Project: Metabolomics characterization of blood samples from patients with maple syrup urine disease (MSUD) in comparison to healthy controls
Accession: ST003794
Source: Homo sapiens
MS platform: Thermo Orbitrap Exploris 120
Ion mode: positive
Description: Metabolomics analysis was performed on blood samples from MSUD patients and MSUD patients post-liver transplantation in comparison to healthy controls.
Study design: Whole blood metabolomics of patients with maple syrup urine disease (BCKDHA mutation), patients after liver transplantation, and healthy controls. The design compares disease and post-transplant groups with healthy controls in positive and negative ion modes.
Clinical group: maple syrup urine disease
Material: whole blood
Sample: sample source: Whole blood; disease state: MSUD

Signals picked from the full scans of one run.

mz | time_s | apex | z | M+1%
524.3602 | 140 | 1.1e5 | - | -
450.3215 | 140 | 7.8e5 | - | -
429.3187 | 140 | 7.6e5 | 1 | 27
517.3713 | 140 | 3.1e5 | - | -
489.3191 | 140 | 2.0e5 | 1 | 25
141.9834 | 140 | 1.9e5 | - | -
226.0121 | 140 | 1.6e5 | - | -
577.3713 | 140 | 1.6e5 | - | -
441.3289 | 140 | 1.5e5 | 2 | 40
113.0169 | 140 | 1.5e5 | - | -
820.5994 | 140 | 1.5e5 | - | -
480.3448 | 140 | 1.2e5 | - | -
810.5052 | 140 | 1.2e5 | - | -
109.5218 | 140 | 1.1e5 | - | -
408.3684 | 141 | 8.1e5 | 1 | 27
452.3947 | 141 | 5.5e5 | 1 | 26
496.4207 | 141 | 4.6e5 | 1 | 32
594.3408 | 141 | 1.7e5 | 1 | 31
445.2927 | 141 | 1.4e5 | - | -
364.3421 | 141 | 7.6e5 | - | -
473.3450 | 141 | 5.5e5 | 1 | 26
385.2925 | 141 | 4.6e5 | 1 | 28
688.5209 | 141 | 4.3e5 | - | -
363.3105 | 141 | 4.2e5 | 1 | 27
645.4981 | 141 | 3.1e5 | - | -
427.3570 | 141 | 1.4e5 | - | -
357.2401 | 141 | 1.3e5 | - | -
247.1666 | 141 | 5.9e5 | - | -
820.5260 | 141 | 4.0e5 | - | -
427.2455 | 141 | 3.1e5 | 1 | 27
443.2196 | 141 | 2.5e5 | 1 | 30
620.3564 | 141 | 1.1e5 | - | -
429.3359 | 141 | 1.2e5 | - | -
821.5295 | 142 | 2.3e5 | - | -
337.3142 | 142 | 1.6e5 | - | -
242.9255 | 142 | 1.1e5 | - | -
384.3472 | 142 | 4.9e5 | - | -
365.3455 | 142 | 1.8e5 | - | -
492.3635 | 142 | 1.5e5 | 2 | 54
174.1277 | 142 | 1.4e5 | - | -
